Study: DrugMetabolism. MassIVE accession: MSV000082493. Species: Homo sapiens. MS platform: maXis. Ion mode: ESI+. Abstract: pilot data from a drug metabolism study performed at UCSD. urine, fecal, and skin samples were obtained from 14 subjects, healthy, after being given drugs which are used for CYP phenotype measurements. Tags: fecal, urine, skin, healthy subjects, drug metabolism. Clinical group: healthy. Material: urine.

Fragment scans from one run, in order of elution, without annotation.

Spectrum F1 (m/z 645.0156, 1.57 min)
645.0126 999 | 315.1140 445 | 506.9998 307 | 444.0067 267 | 426.1350 247 | 438.9261 218 | 466.8674 208 | 528.7406 208 | 608.7949 208 | 362.9040 198 | 329.9950 188 | 504.7506 188 | 537.7098 188 | 566.7259 188

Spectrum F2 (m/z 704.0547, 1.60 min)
644.0093 999 | 546.3521 125 | 448.8213 102 | 348.0718 82 | 321.8516 79 | 505.9638 79 | 422.9820 76 | 432.7545 76 | 376.8255 73 | 602.0274 73 | 519.7908 63 | 619.7554 63 | 426.9206 59 | 544.0083 59

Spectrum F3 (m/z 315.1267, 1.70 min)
149.0565 999 | 256.9860 120 | 254.9434 107 | 232.9792 104 | 136.9423 101 | 150.0565 95 | 159.0154 88 | 273.8952 82 | 260.9466 79 | 229.9804 69 | 223.0289 66 | 230.9734 66 | 142.9359 60 | 228.9647 60

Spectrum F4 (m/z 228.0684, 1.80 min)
228.0676 999 | 152.0406 173 | 198.0733 125 | 181.0595 78 | 150.0523 75 | 125.9880 45 | 181.0883 43 | 120.0406 40 | 135.0634 37 | 146.9555 37 | 151.0385 35 | 158.9629 30 | 186.9544 30 | 204.9617 27

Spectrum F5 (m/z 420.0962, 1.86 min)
244.0632 999 | 181.0729 387 | 420.0988 293 | 357.1039 235 | 245.0654 174 | 182.0752 94 | 246.0650 76 | 346.1394 70 | 150.0513 66 | 358.1046 61 | 326.8887 59 | 362.0751 57 | 163.0508 55 | 343.9720 53

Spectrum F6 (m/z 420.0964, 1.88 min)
244.0640 999 | 181.0720 616 | 420.0951 308 | 357.1098 203 | 132.0619 111 | 350.9030 84 | 163.0581 73 | 294.9049 70 | 331.9865 67 | 245.0556 62 | 370.4097 62 | 182.0693 57 | 374.9176 57 | 238.9730 54

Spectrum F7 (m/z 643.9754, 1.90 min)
547.9927 999 | 486.8497 967 | 567.7562 967 | 615.5263 902 | 280.0612 870 | 602.0372 870 | 427.0135 806 | 267.0153 773 | 543.9419 773 | 563.7341 773 | 453.0430 741 | 537.9318 741 | 583.1788 741 | 586.3503 709

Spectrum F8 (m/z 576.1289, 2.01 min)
415.0804 999 | 397.0704 439 | 416.0837 230 | 254.0336 146 | 236.0233 75 | 192.0308 74 | 327.1006 74 | 218.0106 72 | 398.0756 69 | 180.0612 60 | 210.0426 59 | 272.0435 58 | 371.0917 54 | 174.0211 51

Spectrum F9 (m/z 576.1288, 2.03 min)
415.0818 999 | 397.0715 434 | 416.0848 224 | 254.0335 174 | 236.0241 134 | 398.0743 112 | 192.0321 80 | 327.1026 71 | 353.0862 56 | 180.0639 55 | 272.0412 55 | 345.1125 48 | 218.0106 47 | 371.0925 42

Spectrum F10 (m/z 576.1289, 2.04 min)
415.0819 999 | 397.0729 441 | 416.0869 270 | 236.0238 171 | 254.0361 154 | 180.0653 144 | 398.0725 110 | 371.0960 95 | 345.1122 90 | 218.0113 63 | 210.0414 51 | 415.0196 50 | 327.1088 48 | 417.0840 45

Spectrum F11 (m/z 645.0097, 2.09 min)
645.0164 999 | 583.0398 641 | 384.6707 622 | 427.8785 622 | 643.0950 603 | 534.6221 566 | 613.7802 547 | 339.9612 528 | 209.0594 490 | 343.9744 471 | 522.9070 434 | 485.0087 415 | 83.0174 396 | 438.8351 396

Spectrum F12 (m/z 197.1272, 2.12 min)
197.1266 999 | 169.1361 145 | 154.0685 134 | 180.0579 71 | 152.0746 68 | 155.0105 68 | 168.1117 66 | 98.9752 55 | 154.9277 55 | 149.0587 47 | 168.0077 47 | 177.0143 47 | 178.0462 44

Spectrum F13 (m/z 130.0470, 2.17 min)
130.0473 999 | 84.0385 493 | 125.0010 49 | 85.0235 30 | 102.0496 28

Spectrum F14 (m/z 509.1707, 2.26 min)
300.1620 999 | 265.1172 711 | 285.1427 351 | 152.0871 250 | 331.1286 216 | 285.0893 185 | 332.1363 182 | 301.1647 128 | 282.9181 125 | 178.0907 113 | 266.1212 100 | 337.1151 91 | 411.2108 88 | 333.1234 85

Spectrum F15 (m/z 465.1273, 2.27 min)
298.1193 999 | 465.1237 799 | 313.1394 645 | 344.1043 335 | 299.1258 208 | 463.1860 119 | 314.1435 116 | 288.2022 111 | 311.1236 95 | 135.0950 92 | 345.0444 81 | 315.1599 76 | 175.1391 73 | 226.0482 73

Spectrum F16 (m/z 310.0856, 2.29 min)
181.0418 999 | 130.0467 171 | 182.0446 110 | 310.0883 88 | 183.0390 54 | 244.9797 48 | 85.0212 43 | 149.0556 41 | 281.0002 34 | 84.0392 33 | 148.0639 24 | 199.0234 21

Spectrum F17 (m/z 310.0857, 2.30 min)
181.0409 999 | 310.0839 214 | 130.0461 189 | 280.9950 60 | 182.0404 59 | 88.0335 54 | 84.0380 41 | 199.0178 30 | 85.0224 29 | 166.0201 28 | 183.0367 28 | 149.0567 26 | 217.0393 21 | 251.0921 20

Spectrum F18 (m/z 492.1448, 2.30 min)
492.1451 999 | 316.1112 454 | 182.0628 50 | 318.1075 41 | 182.0879 40 | 135.0546 34 | 317.1164 28 | 167.0246 23 | 488.2084 23 | 220.1024 21 | 411.4884 21 | 229.0151 19 | 283.1288 19 | 317.0861 19

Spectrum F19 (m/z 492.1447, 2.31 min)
492.1435 999 | 182.0630 246 | 316.1105 198 | 317.1122 86 | 312.9724 45 | 318.1089 45 | 393.0280 44 | 209.0575 37 | 283.1262 37 | 389.7126 37 | 472.1649 37 | 318.0350 35 | 411.0277 35 | 219.0632 32

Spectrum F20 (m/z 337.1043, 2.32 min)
337.1057 999 | 137.0567 41 | 179.0678 31 | 85.0231 26 | 185.0580 18 | 191.1071 18 | 145.0413 17 | 256.0879 16 | 156.1098 15 | 209.1202 13 | 163.0680 12 | 285.0344 12 | 325.1630 12 | 175.0592 12

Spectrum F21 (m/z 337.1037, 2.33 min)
337.1051 999 | 179.0699 71 | 145.0504 33 | 137.0561 27 | 281.1021 25 | 227.0564 19 | 139.1075 18 | 335.1780 18 | 250.0900 17 | 321.1246 17 | 126.9691 17 | 262.0516 17 | 90.9626 15 | 159.0241 14

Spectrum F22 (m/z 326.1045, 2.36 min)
326.1079 999 | 298.1187 718 | 313.1417 184 | 309.0833 173 | 210.0196 167 | 145.0581 150 | 299.1250 148 | 310.0906 108 | 267.1317 99 | 263.0239 85 | 300.1347 82 | 252.1881 74 | 182.0478 68 | 183.1130 59

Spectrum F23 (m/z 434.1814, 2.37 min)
434.1797 999 | 199.1093 157 | 258.1480 123 | 259.1497 30 | 200.1152 28 | 240.1340 14 | 260.1528 10 | 145.0672 10 | 241.1381 10 | 258.1832 8 | 432.1546 8 | 331.9719 8 | 215.1216 7 | 225.1195 7

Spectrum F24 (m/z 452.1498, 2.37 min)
452.1502 999 | 300.1655 918 | 285.1421 502 | 152.0874 242 | 331.1306 238 | 301.1675 236 | 286.1461 130 | 149.0812 97 | 165.0958 78 | 299.1591 77 | 257.1450 58 | 281.1493 50 | 332.1334 39 | 153.0894 38

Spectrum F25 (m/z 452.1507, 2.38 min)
452.1507 999 | 300.1665 588 | 285.1416 245 | 331.1295 190 | 152.0876 126 | 301.1689 118 | 299.1578 55 | 286.1464 45 | 165.0945 31 | 332.1300 29 | 257.1500 28 | 149.0822 23 | 271.1685 22 | 136.0708 16

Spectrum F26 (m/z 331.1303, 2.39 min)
331.1306 999 | 149.0580 563 | 314.0952 193 | 272.1492 126 | 326.0611 109 | 150.0896 105 | 151.1089 95 | 297.1406 75 | 257.0397 73 | 301.1683 67 | 316.0879 63 | 177.0468 61 | 232.9273 61 | 329.1173 61

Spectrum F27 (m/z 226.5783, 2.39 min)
166.0667 999 | 150.0878 411 | 182.0450 350 | 181.0395 307 | 120.0768 218 | 122.0216 215 | 183.0446 209 | 123.0283 160 | 168.1003 154 | 120.0086 122 | 151.0905 113 | 152.9947 104 | 76.0161 96 | 152.0861 84

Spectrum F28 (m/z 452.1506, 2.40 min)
452.1517 999 | 300.1659 876 | 285.1425 341 | 152.0876 210 | 331.1313 168 | 301.1655 113 | 299.1578 89 | 165.0932 80 | 257.1568 62 | 281.1520 55 | 286.1446 55 | 208.0240 54 | 302.1490 43 | 337.0882 43

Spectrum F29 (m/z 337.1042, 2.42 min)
337.1047 999 | 258.1857 299 | 259.1854 47 | 162.0486 42 | 201.1260 27 | 224.0728 20 | 273.1220 19 | 258.0568 18 | 260.1858 16 | 119.0803 16 | 235.0936 15 | 251.0119 15 | 135.0704 14 | 121.0615 13

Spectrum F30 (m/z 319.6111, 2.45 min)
300.1674 999 | 285.1427 960 | 152.0885 453 | 210.0094 434 | 130.0446 410 | 286.1435 278 | 149.0820 268 | 301.1718 162 | 274.1066 160 | 84.0364 158 | 311.0977 147 | 299.1648 140 | 266.0288 130 | 153.0640 112

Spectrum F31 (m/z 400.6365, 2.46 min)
228.0698 999 | 300.1687 169 | 225.1095 136 | 377.0045 100 | 285.1399 95 | 149.0841 90 | 198.0724 86 | 306.0127 86 | 95.0814 81 | 163.1464 81 | 227.0788 76 | 153.1261 69 | 339.0499 69 | 150.0522 62

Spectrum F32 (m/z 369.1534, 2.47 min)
176.0686 999 | 369.1517 317 | 130.0645 183 | 177.0803 134 | 193.1234 110 | 163.0060 94 | 177.0509 94 | 265.1469 89 | 131.0602 78 | 199.0514 73 | 326.8896 71 | 199.0769 68 | 203.1251 68 | 324.0260 68

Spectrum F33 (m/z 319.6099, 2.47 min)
130.0625 999 | 176.0678 727 | 260.0921 668 | 300.1664 521 | 285.1393 434 | 131.0593 309 | 130.0460 282 | 85.0276 250 | 259.0863 233 | 144.0981 228 | 261.1746 223 | 194.9459 217 | 178.0888 201 | 261.0987 190

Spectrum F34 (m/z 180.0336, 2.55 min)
180.0331 999 | 165.0102 220 | 150.0527 178 | 122.0578 69 | 135.0751 52 | 163.0606 40 | 168.0591 39 | 123.0689 37 | 174.9845 36 | 152.0582 34 | 166.0142 34 | 105.0313 33 | 137.0780 33 | 166.0490 31

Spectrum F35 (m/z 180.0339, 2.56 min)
180.0329 999 | 165.0107 197 | 150.0516 160 | 107.0733 124 | 122.0519 76 | 139.0621 64 | 168.0601 64 | 134.9404 57 | 123.0610 53 | 159.9703 44 | 159.1075 39

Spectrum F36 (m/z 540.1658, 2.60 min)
540.1652 999 | 300.1651 511 | 285.1443 283 | 152.0880 148 | 301.1681 126 | 165.0957 62 | 149.0794 50 | 271.1674 48 | 136.0752 40 | 331.1266 37 | 121.0868 35 | 313.1368 34 | 537.1413 32 | 286.1484 26

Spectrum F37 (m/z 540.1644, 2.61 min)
540.1661 999 | 300.1664 687 | 285.1475 268 | 152.0870 237 | 269.1483 119 | 232.9841 81 | 298.1219 70 | 149.0808 68 | 284.1631 68 | 359.1072 64 | 136.0683 62 | 471.0774 59 | 521.0827 59 | 497.7732 57

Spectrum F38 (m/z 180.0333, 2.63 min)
180.0340 999 | 161.0326 95 | 157.0500 92 | 165.0090 82 | 137.0553 63 | 156.9289 60 | 175.0246 53 | 139.0872 42

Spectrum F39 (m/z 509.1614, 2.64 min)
509.1616 999 | 300.1659 684 | 285.1403 429 | 152.0863 164 | 302.1762 123 | 301.1684 121 | 150.0856 104 | 137.0597 73 | 312.9667 73 | 446.2216 63 | 165.0921 61 | 506.0833 60 | 507.2558 60 | 235.0187 56

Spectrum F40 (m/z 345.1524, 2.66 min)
345.1511 999 | 198.0573 189 | 164.0798 60 | 149.0700 56 | 343.0164 53 | 163.0654 52 | 313.1410 50 | 301.0941 42 | 285.0862 40 | 176.0771 39 | 181.0589 39 | 223.1651 38 | 138.0851 37 | 187.1106 35

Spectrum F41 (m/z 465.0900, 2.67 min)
465.0890 999 | 287.1268 366 | 313.1055 348 | 295.0926 343 | 344.0730 278 | 462.2401 179 | 299.0918 122 | 463.1614 115 | 463.2286 109 | 326.0557 107 | 282.0893 94 | 287.2031 90 | 266.0971 79 | 267.0974 74

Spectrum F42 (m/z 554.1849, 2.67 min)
300.1659 999 | 554.1835 875 | 285.1456 269 | 228.0365 165 | 149.0704 124 | 299.1620 111 | 405.0398 88 | 222.1511 83 | 301.2024 80 | 378.1084 77 | 517.1603 77 | 331.1635 75 | 208.0080 72 | 404.0125 72

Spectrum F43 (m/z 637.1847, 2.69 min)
575.1790 999 | 300.1672 926 | 576.1864 622 | 333.1506 527 | 232.0916 476 | 577.1927 352 | 285.1452 317 | 331.1258 270 | 214.0805 249 | 557.8133 223 | 313.1491 210 | 175.1197 206 | 303.1666 193 | 334.1541 189

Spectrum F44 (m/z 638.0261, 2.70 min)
638.0269 999 | 575.1841 605 | 333.1513 515 | 300.1656 413 | 576.1813 345 | 331.1320 337 | 285.1408 255 | 332.1362 208 | 313.1476 189 | 232.0935 186 | 515.7807 123 | 165.0956 115 | 243.0412 110 | 159.1066 107

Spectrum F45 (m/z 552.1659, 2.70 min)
300.1665 999 | 552.1658 940 | 285.1441 346 | 286.1452 297 | 301.1723 161 | 152.0860 138 | 216.1213 84 | 270.1520 84 | 374.0823 75 | 165.0961 74 | 282.1563 74 | 299.1628 72 | 332.0189 66 | 331.1258 62

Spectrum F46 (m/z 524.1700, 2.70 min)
524.1714 999 | 300.1675 716 | 285.1396 348 | 301.1695 201 | 152.0850 159 | 521.0999 140 | 347.0868 132 | 345.0824 103 | 522.1217 98 | 401.1160 92 | 137.0537 83 | 149.0819 75 | 331.1013 67 | 241.0998 65

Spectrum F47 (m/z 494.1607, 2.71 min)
494.1605 999 | 300.1646 906 | 285.1456 587 | 152.0877 350 | 149.0790 157 | 301.1594 143 | 286.1460 130 | 256.1316 105 | 492.1634 105 | 159.0872 91 | 189.0459 80 | 331.1315 80 | 398.1038 77 | 320.2533 68

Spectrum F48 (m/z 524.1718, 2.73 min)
300.1661 999 | 524.1710 978 | 285.1426 471 | 152.0901 204 | 301.1685 168 | 299.1586 95 | 165.0934 86 | 286.1412 75 | 302.1676 54 | 136.0733 43 | 149.0808 37 | 166.1021 35 | 282.1554 29 | 521.1114 28

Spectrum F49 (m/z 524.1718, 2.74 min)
524.1723 999 | 300.1663 592 | 285.1426 302 | 152.0876 97 | 301.1700 71 | 286.1463 60 | 331.1342 47 | 165.0948 45 | 299.1584 44 | 149.0784 35 | 182.0673 28 | 281.1526 27 | 521.1161 27 | 257.1501 25

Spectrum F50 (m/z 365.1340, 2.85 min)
365.1341 999 | 168.1002 372 | 150.0879 319 | 214.0527 239 | 120.0788 146 | 185.0950 128 | 151.0894 123 | 167.0815 108 | 121.0835 105 | 152.0861 100 | 182.0381 100 | 153.1296 90 | 298.1179 87 | 197.0320 82

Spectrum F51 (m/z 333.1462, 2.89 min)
333.1462 999 | 182.0620 255 | 152.0871 93 | 150.0890 83 | 300.1667 68 | 151.0955 39 | 183.0653 25 | 168.0993 21 | 120.0770 17 | 301.1701 17 | 136.0750 16 | 184.0580 14 | 153.0899 11 | 299.1571 10

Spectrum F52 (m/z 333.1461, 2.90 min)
333.1460 999 | 182.0620 250 | 152.0872 89 | 150.0889 89 | 300.1663 63 | 151.0962 32 | 168.1002 29 | 183.0650 24 | 120.0769 19 | 301.1714 14 | 136.0732 14 | 184.0593 13 | 149.0572 10 | 299.1590 8

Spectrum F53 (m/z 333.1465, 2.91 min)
333.1463 999 | 182.0620 239 | 152.0881 90 | 150.0887 85 | 300.1659 61 | 151.0963 34 | 183.0655 31 | 120.0767 27 | 149.0575 22 | 168.1001 22 | 136.0717 17 | 184.0584 15 | 299.1625 13 | 166.0281 9

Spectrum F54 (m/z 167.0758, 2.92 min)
151.0959 999 | 136.0730 604 | 150.0913 111 | 152.0996 97 | 137.0760 80 | 122.0961 70 | 140.0349 53 | 84.9538 47 | 121.0856 36 | 143.9935 32

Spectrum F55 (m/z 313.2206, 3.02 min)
313.2214 999 | 253.1438 732 | 123.1140 553 | 85.0241 364 | 149.0582 263 | 311.2016 205 | 151.1092 99 | 254.1459 89 | 169.1224 63 | 311.2601 61 | 164.0371 48 | 150.0664 47 | 122.8747 46 | 190.1562 46

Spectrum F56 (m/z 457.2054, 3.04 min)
281.1710 999 | 457.2092 725 | 275.2238 243 | 282.1779 208 | 455.1877 78 | 283.1763 70 | 279.1916 50 | 455.2257 47 | 242.9550 44 | 147.1127 40 | 441.3076 40 | 175.1438 37 | 362.0410 37 | 108.0356 36

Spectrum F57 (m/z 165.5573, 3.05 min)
148.0705 999 | 157.0504 620 | 164.0211 518 | 153.0501 430 | 103.0274 417 | 145.0434 417 | 117.0529 379 | 126.0601 304 | 136.0748 304 | 118.0400 291 | 129.0559 266 | 143.9944 266 | 125.0536 240 | 143.0681 228

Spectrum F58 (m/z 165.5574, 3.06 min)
148.0697 999 | 125.0537 638 | 126.0567 626 | 155.0509 578 | 147.0388 445 | 100.0592 373 | 138.0576 373 | 143.9953 325 | 147.0690 301 | 124.0756 289 | 119.0780 253 | 84.9542 241 | 95.0765 241 | 157.0413 217

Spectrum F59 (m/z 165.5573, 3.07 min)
84.9557 999 | 158.0468 955 | 148.0736 843 | 145.0562 800 | 162.0468 711 | 125.0488 644 | 123.0414 622 | 102.9639 600 | 125.9861 600 | 154.0397 577 | 85.0616 555 | 125.0864 533 | 127.0381 488 | 152.1013 466

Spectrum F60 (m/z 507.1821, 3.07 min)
507.1840 999 | 300.1674 471 | 285.1431 342 | 299.1798 149 | 152.0877 126 | 183.1123 121 | 277.2159 111 | 165.0979 108 | 269.1413 93 | 301.1678 93 | 286.1475 90 | 315.1906 90 | 132.9655 88 | 189.1172 88

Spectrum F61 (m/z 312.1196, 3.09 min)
312.1209 999 | 310.1992 513 | 149.0573 92 | 149.0958 91 | 144.0988 59 | 85.0214 56 | 271.0953 53 | 157.0431 49 | 230.0629 42 | 229.0602 41 | 251.1274 34 | 133.0856 33 | 276.1451 33 | 137.0906 30

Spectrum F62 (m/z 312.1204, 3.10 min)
312.1214 999 | 310.2003 542 | 85.0235 172 | 251.1233 99 | 149.0586 57 | 121.0962 49 | 144.1026 39 | 230.9120 27 | 265.0482 26 | 236.1186 26 | 251.0830 26 | 149.0959 24 | 136.9980 22 | 252.9729 22

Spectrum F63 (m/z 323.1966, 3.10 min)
323.1949 999 | 227.1433 235 | 265.9883 69 | 288.2198 68 | 241.0877 54 | 298.9191 42 | 184.0686 38 | 287.2118 38 | 239.8716 35 | 321.1203 35 | 315.2182 32 | 321.2356 32 | 251.0207 30 | 310.2538 30

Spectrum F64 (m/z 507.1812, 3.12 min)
507.1812 999 | 300.1669 852 | 285.1411 480 | 152.0868 233 | 301.1690 164 | 299.1607 77 | 286.1448 55 | 331.1314 51 | 364.1154 49 | 257.1450 48 | 282.1557 41 | 165.0930 40 | 365.1260 34 | 295.2262 28

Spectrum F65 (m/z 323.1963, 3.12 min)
323.1955 999 | 227.1398 173 | 75.0935 75 | 215.1411 64 | 213.1277 57 | 208.9981 54 | 299.0785 48 | 181.0835 45 | 224.0439 43 | 280.1960 43 | 287.2171 41 | 153.0467 39 | 289.2384 39 | 98.9724 38

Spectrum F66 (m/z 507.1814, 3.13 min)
300.1654 999 | 507.1806 979 | 285.1425 396 | 301.1651 231 | 152.0861 129 | 149.0813 105 | 165.0926 70 | 182.0635 64 | 286.1441 64 | 299.1618 56 | 407.0565 47 | 257.1470 46 | 298.1831 46 | 284.1374 44

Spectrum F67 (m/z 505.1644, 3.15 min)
300.1645 999 | 505.1656 906 | 285.1412 553 | 152.0857 181 | 299.1642 143 | 301.1607 136 | 149.0801 118 | 286.1449 106 | 364.1122 106 | 165.0931 91 | 503.2334 88 | 182.0651 85 | 327.1523 85 | 86.0919 83

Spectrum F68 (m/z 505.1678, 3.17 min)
300.1682 999 | 505.1665 726 | 285.1434 352 | 152.0882 342 | 286.1505 198 | 301.1673 159 | 165.0969 157 | 503.2278 107 | 282.1568 104 | 269.1427 66 | 329.2109 66 | 136.0712 64 | 311.1561 64 | 179.0039 53

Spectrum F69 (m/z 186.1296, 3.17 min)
163.1136 999 | 181.1212 385 | 186.1285 253 | 75.0210 171 | 127.0935 129 | 163.0003 99 | 167.1086 90 | 164.1126 72 | 126.0837 63 | 128.9406 63 | 103.0527 60 | 105.9355 60 | 157.9807 57 | 79.0172 54

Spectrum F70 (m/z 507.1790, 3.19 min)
300.1669 999 | 507.1797 918 | 285.1439 435 | 301.1722 333 | 152.0849 248 | 286.1492 200 | 505.1698 169 | 331.1276 158 | 195.1362 100 | 165.0943 98 | 505.2360 87 | 299.1503 81 | 409.0535 77 | 300.0146 75

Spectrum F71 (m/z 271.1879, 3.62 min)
271.1895 999 | 157.1000 65 | 194.8618 62 | 230.9417 54 | 83.0171 51 | 159.0169 51

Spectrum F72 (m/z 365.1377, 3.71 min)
365.1369 999 | 281.9651 111 | 312.8857 59 | 266.0450 50 | 221.8320 47 | 269.9427 41 | 302.9323 38 | 336.9119 38 | 340.8545 36

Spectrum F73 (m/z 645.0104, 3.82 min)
155.0143 999 | 564.9449 849 | 337.1057 749 | 551.0325 725 | 555.9650 675 | 543.8778 649 | 526.9630 624 | 459.1302 599 | 522.9974 599 | 558.8675 599 | 367.8827 574 | 495.0080 574 | 518.0288 574 | 627.4388 574

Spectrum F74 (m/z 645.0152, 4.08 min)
392.8604 999 | 520.9456 940 | 645.0153 940 | 494.7758 852 | 328.9240 793 | 552.1273 735 | 133.9643 647 | 526.7907 617 | 601.0397 617 | 558.8576 588 | 580.7383 588 | 242.8421 558 | 337.1103 558 | 475.1141 558

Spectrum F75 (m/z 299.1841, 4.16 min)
299.1818 999 | 133.0970 77 | 256.8982 66 | 159.0056 59 | 255.1782 57 | 243.9557 55 | 232.9136 48 | 207.0323 40

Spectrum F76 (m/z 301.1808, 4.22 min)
299.1808 999 | 297.1105 263 | 268.9833 254 | 301.1781 254 | 276.9879 218 | 283.0618 218 | 299.2858 145

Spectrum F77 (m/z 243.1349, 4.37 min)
243.1353 999 | 132.9751 93 | 240.9613 76 | 230.0750 55 | 175.0623 48

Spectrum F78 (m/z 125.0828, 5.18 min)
125.0799 999 | 115.9588 317

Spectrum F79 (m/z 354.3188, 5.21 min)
331.3044 999 | 354.3179 403 | 313.3045 164 | 296.2828 120 | 95.0093 117 | 352.2491 104 | 141.1605 88 | 295.1439 86 | 333.2986 81 | 123.0588 75 | 127.0893 73 | 142.1067 70 | 89.0364 60 | 205.9756 57

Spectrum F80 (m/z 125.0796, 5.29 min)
125.0770 999 | 115.9604 278

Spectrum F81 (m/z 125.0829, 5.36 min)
125.0811 999 | 115.9629 223 | 116.9684 94

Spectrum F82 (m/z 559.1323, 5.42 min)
559.1307 999 | 373.1014 81 | 223.0642 46 | 371.1012 38 | 375.0980 33 | 301.0785 30 | 227.0574 24 | 298.0859 24 | 357.0778 24 | 254.1341 23 | 299.0585 22 | 300.0683 21 | 337.1064 21 | 373.6524 21

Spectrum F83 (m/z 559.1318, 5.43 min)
559.1318 999 | 373.1001 95 | 223.0611 66 | 371.0955 55 | 299.0751 47 | 357.0598 46 | 374.0959 33 | 375.0988 32 | 225.0674 31 | 226.0524 23 | 356.0657 22 | 300.0801 22 | 326.7197 17 | 377.1161 17

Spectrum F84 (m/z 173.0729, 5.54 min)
148.9599 999

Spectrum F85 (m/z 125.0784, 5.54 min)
115.9607 999 | 116.9680 809

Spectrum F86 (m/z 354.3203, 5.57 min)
331.3042 999 | 354.3163 368 | 332.3082 329 | 75.0203 254 | 313.2918 212 | 333.3115 131 | 295.2799 109 | 147.0981 100 | 350.3194 92 | 183.1433 89 | 117.0658 81 | 145.1021 73 | 295.3041 73 | 122.0643 70

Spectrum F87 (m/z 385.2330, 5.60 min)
338.3471 999 | 383.2995 999 | 164.9176 804 | 310.8954 682 | 133.0628 585 | 239.1271 585 | 383.2036 585 | 243.1289 561 | 383.1639 561 | 190.8961 536 | 311.1618 536 | 178.1275 512 | 120.9834 487 | 350.8739 487

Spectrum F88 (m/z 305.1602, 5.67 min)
305.1573 999 | 303.1473 145 | 280.8981 100 | 264.8872 66 | 249.1290 64 | 282.8864 64 | 287.1100 64 | 133.9231 62 | 162.9076 47 | 247.8753 47 | 262.8939 47 | 252.9001 45 | 222.0286 43 | 244.8839 43

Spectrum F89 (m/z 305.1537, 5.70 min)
280.8979 999 | 303.1450 835 | 262.8916 686 | 234.9010 582 | 298.9033 537 | 212.2371 403 | 262.8348 373 | 220.8748 328 | 210.8116 313 | 142.1227 298 | 289.1480 283 | 135.0221 253 | 303.2190 253

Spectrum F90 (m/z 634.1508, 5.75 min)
634.1525 999 | 375.0936 118 | 373.0981 102 | 356.0736 101 | 223.0650 85 | 374.1051 68 | 358.0571 64 | 355.0697 57 | 359.0714 57 | 622.9335 55 | 345.0003 54 | 363.0315 52 | 224.0596 47 | 318.8614 45

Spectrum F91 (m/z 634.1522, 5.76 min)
357.0673 999 | 160.9823 969 | 281.0756 940 | 374.0653 940 | 359.0770 881 | 337.1005 852 | 358.0747 823 | 323.1848 793 | 101.0565 764 | 373.1132 735 | 83.0164 676 | 371.1188 676 | 359.9466 647 | 592.8963 647
